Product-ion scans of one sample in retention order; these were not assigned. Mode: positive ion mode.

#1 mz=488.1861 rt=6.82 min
{488.187, 999},{341.126, 474},{350.129, 254},{259.099, 224},{387.114, 101},{332.122, 96},{342.125, 88},{260.104, 67},{173.075, 53},{229.092, 52},{341.056, 49},{341.332, 49},{369.098, 49},{227.072, 48},{446.861, 47},{235.857, 46},{333.121, 44},{300.093, 41},{309.083, 41},{335.179, 41},{308.085, 38},{351.125, 38},{297.091, 37},{189.056, 37},{199.792, 36},{413.218, 35},{332.069, 34},{337.067, 34},{291.055, 33},{372.177, 32},{405.120, 31},{211.153, 31},{340.951, 31},{350.049, 31},{363.075, 30},{223.077, 29}

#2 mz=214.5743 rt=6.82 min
{212.069, 999},{203.065, 447},{184.053, 275},{193.063, 272},{179.051, 211},{155.084, 203},{194.063, 203},{182.053, 158},{170.041, 155},{181.098, 147},{161.034, 136},{212.028, 133},{199.885, 111},{206.195, 108},{168.092, 100},{202.059, 97},{189.070, 94},{131.081, 89},{128.062, 86},{162.007, 86},{143.994, 83},{211.086, 83},{85.065, 78},{201.039, 78},{84.959, 75},{199.169, 72},{200.052, 72},{213.058, 69}

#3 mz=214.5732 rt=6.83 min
{193.057, 999},{170.040, 403},{212.067, 380},{202.063, 377},{161.039, 357},{182.049, 239},{179.053, 236},{125.985, 197},{213.056, 183},{203.065, 177},{84.961, 164},{173.048, 131},{146.068, 128},{119.005, 115},{155.085, 115},{203.027, 111},{183.116, 105},{163.072, 102},{143.024, 95},{133.951, 85},{141.001, 85},{190.002, 85},{149.005, 82},{184.052, 79},{203.221, 79},{170.186, 75},{187.042, 75},{211.064, 75},{122.019, 72},{194.054, 72},{212.957, 69},{168.064, 65},{186.040, 62},{190.038, 62},{165.001, 59}

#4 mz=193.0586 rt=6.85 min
{170.044, 999},{179.047, 782},{161.038, 708},{193.062, 518},{190.044, 360},{178.056, 275},{180.051, 259},{170.009, 254},{191.042, 238},{143.027, 196},{116.968, 180},{133.020, 180},{115.990, 174},{152.032, 174},{182.051, 174},{134.089, 169},{158.029, 164},{161.092, 143},{135.047, 127},{185.030, 127},{144.057, 122},{169.065, 122},{131.003, 111},{157.072, 111},{167.013, 95},{112.991, 90},{152.934, 85},{170.148, 79},{189.994, 69}

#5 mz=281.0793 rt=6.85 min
{184.074, 999},{125.002, 986},{240.103, 874},{162.003, 487},{243.179, 462},{267.083, 424},{270.747, 424},{95.087, 399},{230.933, 399},{240.249, 399},{193.939, 387},{259.091, 375},{118.912, 362},{231.940, 362},{238.243, 350},{262.129, 350},{181.025, 337},{208.170, 337},{151.147, 324},{170.100, 312},{192.064, 300},{249.044, 300},{279.197, 300},{207.014, 287},{163.009, 275},{248.029, 275},{231.965, 262}

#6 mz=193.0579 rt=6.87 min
{161.037, 999},{193.057, 237},{179.046, 234},{167.027, 196},{182.099, 152},{170.039, 149},{145.880, 146},{149.013, 125},{162.025, 108},{112.998, 105},{136.046, 98},{147.071, 95},{157.067, 95},{178.063, 95},{82.937, 91},{190.039, 88},{140.962, 85},{147.040, 81},{190.064, 81},{129.073, 78},{130.999, 75},{148.077, 68},{152.025, 68},{191.052, 64},{139.021, 51},{142.079, 47},{188.969, 47},{179.022, 37}

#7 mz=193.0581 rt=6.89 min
{161.037, 999},{170.041, 745},{193.061, 495},{155.084, 237},{152.042, 192},{150.028, 168},{172.057, 151},{184.044, 139},{181.051, 127},{128.063, 119},{147.025, 111},{132.033, 106},{173.048, 102},{132.092, 98},{134.022, 98},{182.050, 98},{170.956, 94},{147.078, 90},{179.041, 90},{134.996, 86},{157.033, 82},{188.038, 82},{186.061, 78},{135.047, 61},{151.972, 61},{155.060, 49}

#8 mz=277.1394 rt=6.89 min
{277.138, 999},{266.072, 388},{156.037, 359},{275.073, 312},{257.063, 207},{147.032, 139},{234.949, 118},{130.999, 102},{245.034, 100},{176.047, 92},{142.047, 87},{149.014, 84},{264.072, 84},{274.090, 81},{117.998, 79},{155.086, 79},{257.248, 79},{220.066, 76},{228.984, 76},{258.066, 76},{220.980, 73},{203.106, 71},{128.062, 68},{81.069, 66},{97.027, 66},{172.034, 66},{248.933, 66},{177.008, 63},{229.082, 63},{233.086, 63},{253.969, 63},{147.089, 60},{188.001, 60},{230.003, 60}

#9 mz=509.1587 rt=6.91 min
{281.079, 999},{251.069, 447},{299.090, 283},{269.080, 234},{282.089, 191},{303.060, 81},{300.096, 80},{228.102, 71},{267.158, 65},{266.068, 61},{506.256, 59},{287.075, 57},{385.197, 56},{292.099, 53},{296.086, 51},{281.034, 49},{290.078, 49},{229.084, 47},{279.206, 47},{396.102, 44},{309.092, 43},{442.852, 42},{399.148, 41},{488.080, 41},{283.056, 40},{185.132, 39},{507.305, 39},{187.071, 37},{207.059, 37},{292.348, 37},{252.057, 36},{194.897, 35},{171.115, 33},{200.080, 33},{248.160, 33},{275.111, 33}

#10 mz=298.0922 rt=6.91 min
{175.039, 999},{203.070, 134},{274.092, 105},{283.094, 103},{217.082, 102},{218.096, 90},{231.097, 74},{275.067, 74},{189.058, 69},{170.044, 61},{97.995, 58},{176.043, 55},{210.032, 55},{211.087, 55},{194.075, 53},{235.950, 53},{256.071, 53},{264.125, 53},{229.020, 52},{273.079, 52},{197.064, 50},{137.131, 48},{201.056, 48},{256.186, 48},{255.066, 45},{95.054, 44},{252.034, 44},{288.698, 44},{282.860, 42},{270.916, 40},{287.054, 40},{175.008, 39},{213.056, 39},{277.099, 39},{192.184, 37},{221.011, 37}

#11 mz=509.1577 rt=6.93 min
{281.080, 999},{299.088, 325},{251.068, 320},{282.081, 154},{269.081, 133},{187.049, 78},{229.084, 74},{410.125, 70},{397.138, 68},{466.128, 63},{300.096, 62},{507.267, 58},{228.101, 54},{180.055, 53},{281.041, 49},{290.249, 47},{465.126, 47},{477.158, 47},{125.136, 45},{259.100, 45},{84.108, 43},{158.079, 43},{183.096, 43},{290.125, 43},{292.104, 43},{386.101, 43},{439.096, 43},{506.251, 43},{507.156, 43},{276.918, 41},{439.199, 41},{217.083, 39},{365.101, 39},{405.125, 39},{322.116, 38},{372.082, 38}

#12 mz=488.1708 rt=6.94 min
{488.171, 999},{272.056, 765},{244.060, 436},{273.061, 201},{259.098, 119},{470.167, 96},{245.065, 89},{229.087, 49},{201.041, 49},{471.176, 36},{458.159, 31},{485.292, 30},{274.075, 29},{386.107, 28},{270.073, 27},{243.107, 27},{205.049, 25}

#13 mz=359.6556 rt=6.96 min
{218.071, 999},{195.053, 601},{177.044, 547},{159.032, 295},{241.088, 264},{200.060, 255},{265.090, 243},{135.043, 203},{243.096, 192},{357.222, 191},{307.122, 170},{223.078, 163},{136.046, 146},{196.062, 134},{300.865, 121},{197.057, 115},{313.140, 110},{276.123, 109},{285.121, 109},{141.024, 103},{219.075, 97},{213.129, 94},{178.050, 92},{252.108, 92},{163.075, 89},{256.087, 88},{299.895, 88},{205.104, 85},{323.167, 85},{171.081, 83},{197.095, 83},{227.067, 83},{298.114, 83},{295.089, 82},{229.041, 81},{305.157, 81}

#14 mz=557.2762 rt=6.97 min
{557.275, 999},{161.060, 448},{272.054, 353},{393.207, 240},{555.218, 210},{274.075, 202},{395.190, 198},{335.161, 186},{353.178, 168},{455.208, 149},{351.161, 139},{361.144, 116},{244.065, 112},{333.146, 112},{273.063, 109},{380.158, 108},{377.141, 104},{293.165, 98},{307.169, 96},{169.101, 94},{291.101, 93},{319.169, 91},{354.178, 91},{133.067, 89},{365.215, 89},{286.071, 86},{337.144, 85},{419.188, 85},{352.158, 83},{259.099, 82},{359.120, 81},{224.109, 79},{411.214, 79},{258.072, 76},{161.136, 75},{540.221, 75}

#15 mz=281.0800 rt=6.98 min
{281.080, 999},{258.043, 87},{153.908, 82},{184.072, 78},{109.099, 71},{205.197, 67},{247.078, 64},{158.043, 55},{260.103, 53},{262.197, 53},{136.930, 50},{185.054, 50},{279.103, 48},{145.102, 46},{149.121, 46},{128.048, 44},{238.162, 44},{259.064, 44},{144.039, 43},{238.008, 43},{279.162, 43}

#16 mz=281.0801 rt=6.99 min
{281.080, 999},{184.070, 153},{270.095, 138},{240.097, 111},{266.070, 111},{168.088, 108},{258.081, 108},{279.101, 102},{200.115, 96},{251.716, 96},{137.133, 93},{198.969, 93},{167.045, 90},{236.908, 90},{198.001, 84},{279.229, 84},{118.920, 81},{266.939, 81},{241.090, 75},{107.085, 72},{185.066, 72},{231.051, 72},{271.120, 69},{177.130, 66},{265.139, 66},{267.071, 66},{243.091, 63}

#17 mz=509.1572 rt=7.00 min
{281.078, 999},{299.091, 350},{251.071, 278},{269.079, 137},{506.248, 104},{282.082, 97},{184.077, 77},{252.073, 77},{300.095, 67},{266.156, 66},{337.219, 62},{376.052, 59},{395.132, 57},{507.262, 57},{509.152, 56},{322.113, 55},{371.706, 54},{259.098, 51},{317.071, 51},{476.304, 51},{424.195, 50},{506.199, 50},{240.101, 43},{371.114, 43},{376.698, 42},{490.411, 42},{271.216, 41},{257.169, 40},{382.168, 40},{261.101, 37},{291.100, 35},{305.164, 35},{381.112, 35},{436.887, 35},{296.090, 34},{487.188, 33}

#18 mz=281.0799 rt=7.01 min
{281.081, 999},{184.077, 189},{243.065, 100},{230.091, 96},{250.106, 94},{279.148, 88},{240.097, 82},{251.195, 78},{161.175, 68},{187.012, 68},{211.027, 68},{261.122, 68},{172.950, 64},{246.051, 64},{114.981, 59},{143.088, 59},{136.937, 53},{180.953, 53},{241.098, 51},{226.939, 45},{229.107, 45},{240.269, 45},{199.980, 43},{210.074, 43},{214.083, 43},{223.116, 43},{261.105, 43},{270.089, 43},{109.067, 41},{195.020, 41},{213.055, 41},{241.067, 41}

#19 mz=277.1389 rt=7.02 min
{277.139, 999},{275.073, 233},{234.956, 212},{203.025, 136},{149.011, 110},{229.998, 106},{81.069, 98},{213.920, 97},{131.003, 95},{266.073, 91},{159.076, 78},{167.026, 76},{91.067, 61},{217.030, 61},{255.120, 61},{126.027, 59},{156.038, 53},{170.965, 53},{177.098, 53},{191.022, 53},{269.295, 53},{93.070, 51},{142.998, 51},{261.027, 51},{273.092, 51},{120.981, 49},{175.148, 49},{183.075, 49},{257.949, 49},{168.053, 45},{195.057, 45},{229.053, 45},{233.030, 45}

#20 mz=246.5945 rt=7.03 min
{189.055, 999},{131.050, 442},{235.081, 359},{203.069, 313},{175.037, 259},{245.075, 194},{234.075, 190},{229.092, 176},{244.987, 144},{163.005, 137},{214.054, 137},{217.087, 137},{145.067, 133},{191.067, 133},{233.088, 126},{121.001, 119},{184.041, 119},{213.913, 119},{215.069, 111},{213.054, 108},{224.119, 104},{177.048, 101},{96.961, 97},{140.025, 97},{159.050, 97},{190.129, 93},{187.076, 90},{190.065, 90},{195.060, 90},{225.067, 90},{200.073, 86},{133.066, 83},{174.016, 83},{193.040, 83},{236.961, 75},{242.056, 75}

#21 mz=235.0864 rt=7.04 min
{175.033, 999},{203.066, 697},{184.040, 651},{235.087, 605},{212.071, 419},{193.043, 261},{215.076, 151},{155.085, 142},{194.062, 142},{211.084, 118},{176.041, 105},{194.006, 101},{224.085, 90},{131.997, 88},{166.934, 88},{159.046, 85},{129.075, 83},{170.043, 83},{226.096, 75},{148.019, 68},{223.798, 66},{203.941, 64},{165.068, 61},{228.069, 57},{175.167, 55},{207.061, 55},{201.025, 50},{221.073, 50},{226.072, 50},{187.041, 48}

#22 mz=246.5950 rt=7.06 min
{189.056, 999},{212.069, 515},{203.070, 406},{131.051, 314},{190.063, 305},{241.051, 284},{234.062, 257},{175.031, 253},{245.084, 244},{214.057, 231},{229.085, 227},{193.049, 205},{213.059, 192},{186.023, 179},{129.071, 170},{230.934, 170},{174.021, 153},{160.041, 144},{216.053, 144},{177.056, 135},{222.131, 135},{166.033, 126},{179.023, 126},{231.019, 126},{244.091, 126},{149.984, 122},{202.051, 122},{227.068, 122},{133.010, 118},{134.993, 118},{192.076, 113},{235.084, 113},{218.099, 109},{228.916, 109},{156.045, 105},{184.037, 105}

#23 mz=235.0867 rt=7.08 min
{184.038, 999},{235.087, 999},{203.065, 873},{175.034, 769},{212.071, 484},{226.081, 452},{148.021, 189},{193.046, 186},{155.085, 177},{166.026, 162},{170.042, 148},{221.077, 145},{224.085, 131},{198.051, 123},{121.021, 104},{211.078, 102},{226.264, 99},{99.987, 97},{198.073, 90},{189.072, 87},{161.141, 82},{179.046, 80},{216.172, 80},{220.877, 80},{139.059, 75},{197.129, 73},{214.020, 70},{205.792, 68},{147.023, 65},{231.044, 65},{141.063, 63},{151.024, 63},{153.073, 63},{163.036, 63},{182.039, 60}

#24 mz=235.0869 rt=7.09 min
{203.067, 999},{175.034, 648},{235.090, 604},{184.040, 538},{194.065, 281},{212.069, 213},{166.031, 142},{226.081, 112},{231.120, 108},{193.043, 106},{196.052, 96},{156.049, 82},{215.065, 74},{155.083, 70},{187.086, 70},{157.062, 64},{185.033, 64},{221.076, 64},{179.871, 62},{204.043, 62},{161.130, 60},{203.255, 60},{233.085, 60},{202.046, 58},{136.003, 56},{165.064, 56},{195.989, 56},{207.053, 56},{228.963, 56},{198.077, 54},{170.043, 52},{175.212, 52},{185.051, 52},{195.175, 50},{214.782, 50},{137.024, 48}

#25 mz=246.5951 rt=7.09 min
{189.053, 999},{229.093, 410},{131.051, 323},{234.070, 251},{190.060, 227},{214.052, 197},{212.070, 191},{241.051, 168},{184.047, 123},{193.043, 123},{147.010, 111},{177.051, 111},{203.050, 102},{188.775, 90},{218.073, 90},{226.244, 90},{204.078, 84},{230.091, 84},{233.087, 84},{150.139, 78},{194.136, 78},{202.042, 78},{175.037, 75},{181.062, 72},{187.039, 66},{213.043, 66},{222.076, 66},{160.047, 63},{221.074, 63},{187.075, 57},{233.770, 57},{239.094, 57},{188.955, 42},{242.052, 39},{189.903, 33}

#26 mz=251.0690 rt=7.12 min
{251.068, 999},{176.993, 136},{228.076, 118},{235.134, 107},{203.897, 103},{121.105, 100},{135.117, 100},{193.101, 100},{228.980, 96},{218.012, 93},{160.974, 89},{246.973, 89},{203.178, 86},{213.013, 86},{218.087, 86},{238.046, 86},{227.010, 82},{149.013, 78},{134.067, 75},{235.205, 71},{153.019, 68},{214.991, 68},{247.086, 68},{163.145, 64},{167.146, 64},{195.003, 64},{236.108, 61}

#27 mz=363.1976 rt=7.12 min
{143.014, 999},{243.172, 964},{363.197, 729},{244.175, 210},{261.190, 112},{149.023, 106},{163.152, 95},{203.195, 84},{144.020, 82},{141.024, 80},{303.043, 80},{338.911, 74},{109.020, 73},{208.126, 71},{95.076, 67},{215.022, 65},{288.898, 63},{119.086, 61},{151.098, 60},{232.102, 60},{247.196, 60},{318.164, 58},{328.852, 58},{334.660, 58},{275.097, 56},{296.273, 56},{291.119, 54},{317.049, 54},{208.901, 52},{308.098, 52},{81.066, 50},{264.146, 50},{179.076, 48},{199.103, 48},{96.089, 47},{123.115, 47}

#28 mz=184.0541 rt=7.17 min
{170.042, 999},{179.048, 610},{161.038, 453},{159.971, 290},{182.051, 280},{166.162, 172},{102.974, 167},{152.033, 162},{159.031, 162},{142.969, 157},{143.024, 157},{158.996, 157},{163.041, 153},{141.962, 143},{155.089, 133},{144.080, 123},{159.859, 123},{165.043, 118},{170.969, 113},{128.064, 103},{157.053, 98},{174.974, 89},{97.965, 84},{162.010, 84},{178.915, 74}

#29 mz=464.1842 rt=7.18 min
{265.086, 999},{464.186, 908},{229.085, 168},{222.088, 146},{407.886, 86},{265.034, 77},{307.120, 66},{214.995, 63},{281.040, 61},{375.377, 61},{349.857, 59},{324.148, 58},{334.858, 58},{161.062, 54},{223.093, 54},{176.992, 53},{266.083, 51},{210.090, 49},{351.905, 49},{367.146, 49},{81.070, 48},{219.054, 48},{351.138, 48},{284.998, 46},{237.144, 44},{232.095, 43},{239.084, 43},{268.962, 43},{323.059, 43},{338.887, 43},{427.675, 43},{139.007, 41},{249.186, 41},{260.013, 41},{394.245, 41},{446.859, 41}

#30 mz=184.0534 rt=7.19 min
{170.044, 999},{161.037, 546},{179.050, 500},{133.979, 286},{184.055, 265},{142.989, 256},{155.088, 184},{174.985, 166},{182.048, 166},{133.020, 158},{150.994, 141},{98.984, 124},{161.977, 120},{172.023, 120},{158.002, 115},{152.033, 111},{144.083, 102},{159.975, 102},{172.094, 98},{168.058, 94},{180.022, 94},{141.032, 90},{173.050, 90},{175.036, 85},{171.025, 77},{160.851, 73},{117.980, 68},{182.157, 64},{167.078, 51}

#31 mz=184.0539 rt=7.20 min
{170.041, 999},{179.048, 662},{161.039, 575},{159.966, 397},{128.062, 337},{182.051, 257},{152.032, 231},{124.039, 178},{161.201, 144},{142.982, 132},{155.087, 132},{106.025, 129},{133.040, 110},{113.952, 98},{148.035, 98},{168.056, 98},{140.067, 95},{150.027, 91},{94.055, 87},{176.035, 87},{97.968, 79},{162.100, 79},{134.958, 76},{163.007, 76},{177.982, 76},{141.958, 68}

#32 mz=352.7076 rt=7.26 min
{323.188, 999},{195.054, 680},{328.153, 569},{314.184, 444},{325.100, 402},{95.088, 395},{150.963, 361},{117.073, 347},{338.098, 291},{324.187, 284},{324.081, 278},{203.036, 264},{281.104, 264},{160.064, 236},{217.098, 229},{281.171, 229},{173.012, 222},{343.091, 222},{269.058, 215},{273.085, 208},{282.077, 208},{238.968, 201},{279.164, 201},{241.075, 194},{272.097, 194},{300.125, 194},{278.165, 187},{293.104, 180},{293.159, 180},{137.126, 173},{141.015, 173},{270.036, 173},{300.085, 173},{331.029, 173},{188.151, 166},{287.088, 166}

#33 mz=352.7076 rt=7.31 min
{323.189, 999},{349.066, 289},{323.691, 284},{314.683, 269},{237.065, 260},{306.080, 260},{332.193, 260},{339.108, 225},{219.057, 206},{147.117, 201},{109.954, 191},{314.188, 186},{135.117, 181},{179.087, 181},{229.039, 181},{215.061, 171},{305.274, 166},{296.185, 162},{285.178, 157},{148.122, 152},{200.149, 152},{324.092, 152},{183.104, 147},{197.091, 147},{243.134, 147},{349.182, 147},{180.034, 142},{263.153, 142},{270.150, 142},{168.091, 137},{213.071, 137},{271.171, 137},{331.044, 132},{138.099, 127},{201.161, 127},{259.141, 127}

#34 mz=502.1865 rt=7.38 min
{502.188, 999},{286.073, 720},{258.077, 569},{287.076, 154},{381.279, 97},{259.084, 91},{484.177, 64},{288.079, 45},{363.264, 42},{215.060, 35},{243.053, 34},{242.286, 33},{399.289, 26},{244.055, 25},{256.053, 24},{313.277, 23},{499.211, 22}

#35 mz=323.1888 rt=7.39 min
{281.076, 999},{314.183, 457},{294.080, 335},{323.189, 278},{195.061, 271},{252.140, 228},{272.071, 203},{290.082, 203},{290.184, 182},{282.080, 171},{145.867, 161},{147.118, 161},{229.156, 161},{263.103, 157},{303.059, 150},{133.102, 146},{141.025, 146},{278.159, 146},{314.691, 146},{255.062, 139},{299.086, 128},{185.137, 118},{221.113, 118},{243.127, 118},{98.976, 114},{117.069, 114},{107.085, 111},{223.051, 111},{225.121, 111},{159.032, 107},{233.038, 107},{255.182, 107},{285.161, 107},{125.128, 103},{283.983, 103},{300.917, 103}

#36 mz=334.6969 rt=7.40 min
{314.185, 999},{323.189, 984},{195.056, 549},{177.045, 516},{314.683, 433},{323.692, 381},{272.156, 265},{294.162, 253},{281.160, 234},{252.136, 218},{334.699, 211},{133.100, 201},{262.138, 197},{107.085, 178},{237.068, 164},{147.115, 153},{95.085, 143},{285.159, 141},{159.110, 133},{185.132, 126},{305.175, 126},{137.130, 122},{119.085, 120},{295.243, 120},{219.053, 114},{134.106, 112},{251.081, 112},{201.129, 106},{131.004, 104},{135.116, 104},{193.050, 104},{247.084, 104},{173.131, 102},{276.153, 100},{169.104, 97},{292.171, 95}

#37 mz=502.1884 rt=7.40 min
{502.186, 999},{286.072, 577},{258.076, 554},{259.083, 157},{287.079, 115},{381.277, 91},{499.220, 82},{242.282, 81},{243.292, 71},{215.056, 62},{363.268, 56},{484.190, 49},{229.080, 47},{273.064, 42},{200.987, 37},{485.182, 32},{191.112, 31},{119.089, 31},{244.072, 31},{87.046, 30},{313.275, 30},{382.293, 30},{399.291, 29},{242.085, 28},{134.060, 28},{190.963, 28},{425.167, 27},{189.166, 26},{457.159, 26},{156.084, 25},{453.228, 25},{159.079, 25},{201.161, 25},{237.131, 23},{288.075, 23},{155.087, 22}

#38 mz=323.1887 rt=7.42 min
{281.080, 999},{321.250, 332},{95.088, 220},{314.181, 201},{281.147, 185},{145.015, 170},{219.054, 170},{299.094, 170},{285.166, 162},{314.689, 162},{275.052, 150},{310.689, 150},{315.176, 139},{98.973, 131},{123.114, 131},{287.083, 131},{271.152, 127},{313.091, 127},{142.054, 123},{197.014, 123},{135.117, 120},{184.077, 120},{282.083, 120},{309.139, 120},{176.041, 116},{199.049, 116},{199.073, 116},{224.013, 116},{240.007, 116},{199.153, 112},{205.126, 112},{286.079, 112},{304.161, 112},{218.994, 108},{248.143, 108},{277.117, 108}

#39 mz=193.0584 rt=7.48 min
{170.042, 999},{161.037, 351},{193.059, 221},{152.069, 142},{139.052, 130},{181.112, 130},{185.072, 130},{173.016, 126},{117.930, 115},{182.053, 111},{187.053, 111},{123.090, 107},{152.033, 107},{164.033, 103},{177.063, 99},{191.052, 99},{173.037, 91},{161.209, 83},{124.037, 79},{185.093, 71},{188.004, 63},{179.042, 55}

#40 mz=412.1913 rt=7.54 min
{229.087, 999},{184.115, 735},{264.140, 349},{131.049, 199},{230.092, 174},{185.117, 148},{214.061, 88},{169.088, 82},{388.902, 81},{211.078, 73},{265.150, 59},{184.079, 54},{372.883, 54},{185.056, 53},{318.137, 53},{370.879, 53},{213.049, 49},{364.922, 48},{161.136, 43},{306.088, 43},{314.202, 43},{183.907, 41},{202.099, 41},{131.071, 39},{173.095, 39},{97.098, 38},{161.058, 38},{369.734, 36},{394.121, 36},{401.130, 36},{168.081, 35},{219.110, 35},{332.878, 35},{379.091, 35},{135.099, 34},{198.094, 33}

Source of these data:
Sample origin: Citrus sinensis
Acquired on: maXis 4G
Preparation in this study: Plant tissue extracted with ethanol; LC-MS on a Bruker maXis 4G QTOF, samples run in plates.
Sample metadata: hlb disease rating: 3; genotype: rootstock: Swingle; material: Roots; strain: Hamlin
Title: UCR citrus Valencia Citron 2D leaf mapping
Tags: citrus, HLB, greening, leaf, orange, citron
